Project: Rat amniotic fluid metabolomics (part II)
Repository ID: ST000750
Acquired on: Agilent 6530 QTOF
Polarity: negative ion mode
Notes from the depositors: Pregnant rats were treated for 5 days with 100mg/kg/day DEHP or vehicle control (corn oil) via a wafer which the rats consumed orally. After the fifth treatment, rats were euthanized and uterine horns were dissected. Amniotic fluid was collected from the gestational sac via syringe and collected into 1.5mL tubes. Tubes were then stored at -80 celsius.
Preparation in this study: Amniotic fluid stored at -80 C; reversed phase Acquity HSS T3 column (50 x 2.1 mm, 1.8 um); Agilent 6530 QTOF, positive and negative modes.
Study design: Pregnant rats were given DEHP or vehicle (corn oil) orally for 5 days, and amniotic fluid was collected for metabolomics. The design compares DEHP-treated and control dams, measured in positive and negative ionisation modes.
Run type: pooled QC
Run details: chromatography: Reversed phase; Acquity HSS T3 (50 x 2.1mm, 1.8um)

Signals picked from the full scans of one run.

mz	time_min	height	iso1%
436.283	22.46	1.8e4	28
616.362	22.46	1.2e4	36
413.247	22.46	5.9e3	-
554.347	22.48	5.6e3	36
301.218	22.49	2.6e4	22
327.254	22.50	1.7e4	21
277.217	22.51	1.6e4	22
526.352	22.51	1.2e4	30
664.419	22.53	8.5e3	38
462.300	22.55	1.2e4	24
568.362	22.56	2.5e4	32
429.265	22.56	1.2e4	34
253.217	22.57	4.2e4	18
480.309	22.57	8.4e3	31
726.456	22.58	9.6e3	41
241.217	22.60	2.9e4	16
552.367	22.60	8.5e3	29
365.246	22.60	6.7e3	21
642.378	22.60	5.6e3	37
568.363	22.65	1.9e5	28
480.310	22.65	5.7e4	26
558.333	22.65	2.4e4	31
636.350	22.65	1.4e4	31
850.597	22.67	2.5e4	57
659.508	22.67	1.8e4	48
673.523	22.67	9.4e3	57
475.163	22.67	9.2e3	-
500.187	22.67	7.3e3	-
463.207	22.67	7.0e3	-
782.422	22.67	6.8e3	65
465.136	22.67	6.7e3	-
456.161	22.67	6.4e3	-
757.402	22.67	5.5e3	-
525.179	22.67	5.3e3	29
327.234	22.68	1.0e6	23
363.210	22.68	6.1e4	23
395.221	22.68	4.9e4	27
677.455	22.68	2.3e4	45
427.159	22.68	2.0e4	39
385.192	22.68	1.8e4	28
283.245	22.68	8.9e3	20
446.135	22.68	6.6e3	-
739.415	22.68	5.8e3	46
758.414	22.68	5.3e3	-
653.455	22.69	1.3e4	52
303.234	22.69	4.7e5	21
371.222	22.69	2.4e4	23
339.209	22.69	1.9e4	21
403.159	22.69	1.2e4	34
635.507	22.69	1.1e4	43
361.191	22.69	8.8e3	23
629.454	22.69	7.4e3	42
433.187	22.69	6.6e3	24
649.522	22.70	7.5e3	48
279.233	22.71	1.6e5	19
347.220	22.71	1.3e4	20
625.523	22.71	9.6e3	42
611.507	22.71	8.0e3	44
379.158	22.71	6.8e3	-
409.187	22.72	5.3e3	20
367.245	22.73	2.9e4	27
267.232	22.75	6.9e3	23
377.273	22.76	8.8e4	26
369.241	22.78	1.4e4	-
464.314	22.79	9.4e3	-
379.271	22.80	1.4e4	-
299.258	22.80	5.6e3	-
587.507	22.82	1.2e4	39
638.422	22.83	8.6e3	50
255.233	22.84	3.4e5	17
355.158	22.84	4.6e4	37
323.220	22.84	4.1e4	18
374.133	22.84	3.2e4	-
301.238	22.84	2.3e4	17
595.419	22.84	2.0e4	34
594.396	22.84	1.9e4	-
533.455	22.84	1.9e4	34
385.189	22.84	1.7e4	23
313.191	22.84	1.2e4	-
376.132	22.84	1.2e4	-
391.208	22.84	1.0e4	-
663.412	22.84	8.6e3	35
400.157	22.84	6.7e3	-
873.647	22.84	6.6e3	53
805.660	22.84	6.3e3	50
383.106	22.84	5.4e3	-
603.371	22.84	5.4e3	45
384.161	22.84	8.2e3	-
365.228	22.84	8.1e3	25
397.236	22.84	5.3e3	-
329.249	22.85	6.7e4	25
613.398	22.85	7.7e3	39
601.522	22.86	2.9e4	44
403.164	22.86	1.1e4	23
393.135	22.86	9.9e3	21
453.179	22.86	7.4e3	24
428.187	22.86	7.2e3	-
391.289	22.88	1.0e5	27
305.249	22.88	4.0e4	22
383.257	22.89	2.0e4	25
382.262	22.89	1.4e4	-
355.264	22.90	1.4e4	27
281.249	22.91	3.4e5	18
349.236	22.91	2.7e4	20
627.539	22.91	2.5e4	49
381.175	22.91	1.3e4	41
327.254	22.91	1.1e4	23
411.203	22.91	1.1e4	23
429.180	22.91	1.0e4	24
419.151	22.91	8.8e3	21
339.208	22.91	7.5e3	20
317.225	22.91	6.4e3	22
400.149	22.91	6.4e3	-
479.194	22.91	6.0e3	32
585.486	22.91	5.5e3	-
454.201	22.92	6.7e3	41
381.260	22.93	5.2e4	-
393.288	22.93	1.3e4	19
331.265	22.95	1.2e5	24
269.249	22.95	4.3e4	19
399.248	22.95	9.7e3	27
307.264	23.02	1.8e4	23
357.280	23.08	3.3e4	26
311.169	23.11	1.8e4	-
333.280	23.14	1.0e4	25
383.190	23.18	3.3e4	38
351.252	23.18	3.3e4	22
402.163	23.18	1.5e4	-
651.481	23.18	1.1e4	43
589.518	23.18	1.0e4	38
412.192	23.18	9.3e3	-
481.210	23.18	8.5e3	23
650.459	23.18	8.4e3	-
419.239	23.18	8.3e3	29
411.139	23.18	7.9e3	-
319.240	23.18	7.8e3	21
719.475	23.18	5.9e3	42
404.165	23.18	5.5e3	-
403.178	23.18	5.4e3	-
283.265	23.19	3.9e5	19
329.270	23.19	1.7e4	24
413.219	23.19	1.6e4	24
341.223	23.19	1.0e4	20
694.484	23.19	1.0e4	53
669.461	23.19	8.1e3	46
659.433	23.19	6.5e3	42
413.136	23.19	6.1e3	-
431.195	23.19	1.2e4	-
456.218	23.19	1.1e4	37
423.168	23.19	9.8e3	21
130.944	23.24	1.2e5	12
100.934	23.24	9.3e4	14
372.304	23.24	1.8e4	25
283.109	23.24	1.6e4	18
134.893	23.24	1.2e4	15
205.840	23.24	6.6e3	-
128.949	23.24	5.8e3	-
207.836	23.24	6.8e3	-
163.897	23.24	6.5e3	-
359.296	23.26	1.3e4	24
309.280	23.26	6.5e3	22
311.295	23.27	6.9e3	24
311.295	23.59	7.5e3	28
719.533	23.61	8.5e3	40
337.311	23.66	1.5e4	26
745.550	23.71	2.3e4	43
763.559	23.81	6.7e3	43
446.376	23.83	1.2e4	38
734.535	23.88	1.9e4	48
744.564	23.88	1.6e4	44
830.511	23.88	9.0e3	57
824.545	23.96	5.7e3	45
747.568	24.03	1.4e5	43
815.555	24.03	2.1e4	48
883.541	24.03	6.6e3	46
737.540	24.04	2.1e4	50
877.525	24.04	8.7e3	47
491.359	24.04	5.9e3	40
746.580	24.05	8.7e3	-
736.549	24.05	6.4e3	-
146.924	24.05	5.6e3	11
850.561	24.10	5.9e3	53
750.531	24.11	3.2e4	41
818.518	24.11	5.4e3	48
773.582	24.17	7.3e3	47
776.545	24.23	3.9e4	46
844.531	24.23	6.7e3	49
766.515	24.23	5.9e3	44
749.581	24.25	2.3e4	45
850.560	24.28	1.6e4	53
255.233	24.33	1.0e4	-
738.507	24.33	7.3e3	47
826.561	24.35	7.8e4	49
894.548	24.35	1.4e4	53
816.532	24.35	9.8e3	53
956.518	24.35	5.8e3	54
572.482	24.38	6.6e4	38
582.511	24.38	5.0e4	39
772.594	24.38	9.2e3	50
762.566	24.38	6.6e3	51
802.562	24.40	5.0e4	46
217.952	24.40	1.5e4	19
870.548	24.40	9.7e3	46
792.532	24.40	7.1e3	46
764.526	24.46	8.9e3	53
852.575	24.47	1.7e4	55
746.513	24.53	1.9e4	46
828.576	24.53	7.8e3	48
509.376	24.53	7.3e3	34
843.584	24.59	6.5e3	51
775.599	24.60	2.6e4	48
421.227	24.60	1.5e5	22
100.934	24.60	1.1e5	-
765.572	24.60	1.1e4	60
722.513	24.61	3.0e4	46
325.184	24.61	2.9e4	20
485.273	24.61	2.9e4	-
574.497	24.61	2.7e4	37
514.276	24.61	2.7e4	47
486.278	24.61	1.8e4	33
504.248	24.61	1.1e4	35
896.567	24.61	1.1e4	64
584.526	24.61	1.1e4	38
764.578	24.61	8.3e3	-
530.271	24.61	8.1e3	49
906.596	24.61	6.8e3	69
98.939	24.61	6.1e3	-
293.179	24.61	5.8e3	-
110.976	24.61	5.4e3	-
566.247	24.61	5.4e3	36
130.944	24.62	1.4e5	13
552.268	24.62	6.6e3	44
128.949	24.62	6.4e3	-
162.839	24.62	5.7e3	-
160.842	24.62	5.6e3	-
556.219	24.63	1.9e4	35
134.894	24.63	1.5e4	16
546.191	24.64	1.3e4	32
772.529	24.66	8.0e3	52
778.561	24.69	5.4e4	45
846.548	24.69	1.3e4	49
768.532	24.69	6.8e3	47
908.518	24.69	5.8e3	46
748.529	24.75	1.2e4	54
804.578	24.82	8.4e4	46
872.564	24.82	1.6e4	51
794.548	24.82	1.1e4	47
367.358	24.82	8.0e3	27
934.534	24.82	6.1e3	52
217.952	24.83	1.5e4	-
255.233	24.87	1.0e4	-
283.264	24.87	6.6e3	25
878.597	24.91	7.4e3	67
766.540	24.99	1.8e4	51
129.936	25.00	5.9e3	-
854.593	25.00	6.5e4	53
844.563	25.00	8.7e3	49
173.926	25.00	6.9e3	-
984.549	25.00	6.1e3	50
922.579	25.01	1.3e4	52
800.626	25.05	5.5e3	53
600.513	25.07	1.8e4	39
610.541	25.07	1.0e4	45
830.592	25.08	3.6e4	52
898.579	25.08	7.8e3	52
820.563	25.08	5.7e3	46
700.528	25.16	6.5e3	44
750.545	25.17	5.6e3	51
774.545	25.24	1.1e4	54
465.305	25.26	1.2e4	-
790.597	25.32	7.4e3	49
803.629	25.34	6.4e3	57
750.544	25.37	1.0e4	46
806.593	25.46	1.0e4	48
832.609	25.65	1.4e4	54
173.928	25.68	5.6e3	-
855.661	25.72	1.5e4	55
940.620	26.09	5.6e3	58
230.870	26.22	5.4e3	-
200.858	26.26	5.4e3	-
831.660	26.37	1.2e4	49
857.676	26.50	2.4e4	59
925.663	26.50	6.0e3	60
847.646	26.51	5.3e3	-
776.551	26.52	7.8e3	66
778.566	27.56	9.7e3	59
859.691	27.83	8.8e3	56
982.992	28.34	3.6e4	20
119.036	28.35	5.7e4	7
218.961	28.35	1.8e4	22
119.036	28.67	5.2e4	6
982.992	28.67	2.8e4	21
218.961	28.67	2.0e4	-
684.608	29.27	5.4e3	51
780.583	29.28	1.1e4	57
